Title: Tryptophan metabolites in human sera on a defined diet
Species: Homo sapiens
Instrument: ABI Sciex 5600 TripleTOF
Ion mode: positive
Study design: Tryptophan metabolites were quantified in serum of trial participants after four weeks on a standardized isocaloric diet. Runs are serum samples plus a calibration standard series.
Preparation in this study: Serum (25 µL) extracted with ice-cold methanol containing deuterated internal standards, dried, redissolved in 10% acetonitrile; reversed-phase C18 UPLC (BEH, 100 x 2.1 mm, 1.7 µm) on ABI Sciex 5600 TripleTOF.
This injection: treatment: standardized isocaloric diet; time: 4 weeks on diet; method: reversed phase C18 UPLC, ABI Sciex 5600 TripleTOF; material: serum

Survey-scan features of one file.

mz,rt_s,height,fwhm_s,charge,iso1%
313.181,299,2.4e2,9,-,-
104.017,299,2.0e2,16,-,-
110.970,299,1.9e2,21,-,-
167.934,299,1.9e2,57,-,-
101.972,299,1.9e2,16,-,-
172.115,299,1.9e2,23,-,-
157.113,299,1.7e2,9,-,-
105.079,299,1.6e2,7,-,-
210.946,299,1.6e2,11,-,-
197.142,299,1.6e2,18,-,-
87.951,299,1.5e2,9,-,-
138.001,299,1.4e2,41,-,-
221.178,299,1.3e2,32,-,-
200.148,299,1.1e2,9,-,-
186.168,299,1.1e2,14,-,-
185.946,299,1.1e2,18,-,-
201.978,299,1.1e2,7,-,-
93.076,299,1.1e2,21,-,-
218.951,299,1.0e2,14,-,-
202.131,299,9.8e1,53,-,-
148.949,299,9.8e1,11,-,-
184.153,299,9.3e1,16,-,-
167.125,299,8.9e1,9,-,-
209.962,299,8.8e1,18,-,-
102.062,299,7.3e1,18,-,-
163.091,299,6.8e1,23,-,-
159.130,299,6.7e1,14,-,-
115.097,299,5.3e1,14,-,-
72.942,301,2.7e2,117,-,-
139.088,301,2.5e2,9,-,-
200.095,301,8.6e1,37,-,-
158.097,301,7.1e1,37,-,-
275.920,304,1.7e2,25,-,-
245.916,304,1.1e2,18,-,-
186.132,304,8.4e1,16,-,-
129.066,306,4.5e2,16,-,-
111.054,306,4.1e2,9,-,-
101.068,306,3.9e2,14,-,-
102.021,306,6.7e1,37,-,-
133.114,306,6.0e1,32,-,-
79.006,306,5.8e1,32,-,-
135.057,306,5.8e1,28,-,-
163.128,306,5.8e1,83,-,-
166.103,308,6.6e2,14,-,-
219.198,308,5.2e2,21,-,-
114.101,308,4.6e2,11,-,-
215.149,308,3.6e2,30,-,-
182.101,308,3.4e2,18,-,-
355.147,308,3.1e2,16,-,-
123.066,308,3.0e2,23,-,-
241.910,308,1.7e2,18,-,-
234.119,308,1.7e2,21,-,-
132.114,308,1.5e2,14,-,-
163.957,308,1.0e2,21,-,-
179.127,308,7.7e1,28,-,-
155.017,308,7.6e1,21,-,-
84.952,308,5.0e1,23,-,-
197.107,311,3.2e2,16,-,-
94.073,311,1.2e2,25,-,-
258.914,311,1.1e2,25,-,-
273.198,311,6.2e1,11,-,-
56.968,313,2.3e2,18,-,-
194.100,315,1.1e2,18,-,-
225.136,318,3.2e2,18,-,-
137.108,318,2.5e2,9,-,-
165.106,318,1.6e2,25,-,-
119.096,318,1.5e2,12,-,-
191.957,318,1.4e2,25,-,-
221.141,318,1.2e2,37,-,-
138.068,318,6.8e1,12,-,-
128.963,320,5.3e2,41,-,-
261.161,320,1.0e2,14,-,-
219.923,322,7.1e1,21,-,-
289.196,324,7.2e2,11,-,-
145.063,324,4.7e2,9,-,-
81.076,324,4.5e2,11,-,-
243.149,324,4.4e2,16,-,-
283.149,324,3.3e2,18,-,-
132.114,324,2.7e2,11,-,-
55.011,324,2.6e2,39,-,-
86.103,324,2.4e2,16,-,-
267.210,324,2.0e2,16,-,-
313.184,324,1.6e2,25,-,-
215.995,324,8.5e1,55,-,-
143.095,324,8.0e1,53,-,-
107.059,324,5.3e1,16,-,-
159.060,327,9.4e1,30,-,-
151.127,329,9.6e1,25,-,-
160.978,329,8.4e1,44,-,-
75.951,329,5.9e1,71,-,-
125.072,329,5.0e1,23,-,-
174.097,329,4.7e1,28,-,-
168.084,331,1.7e2,18,-,-
121.076,331,1.5e2,25,-,-
209.961,331,1.5e2,16,-,-
140.002,331,1.5e2,55,-,-
91.512,331,1.4e2,16,-,-
152.086,331,1.4e2,16,-,-
235.122,331,1.2e2,18,-,-
128.118,331,1.2e2,7,-,-
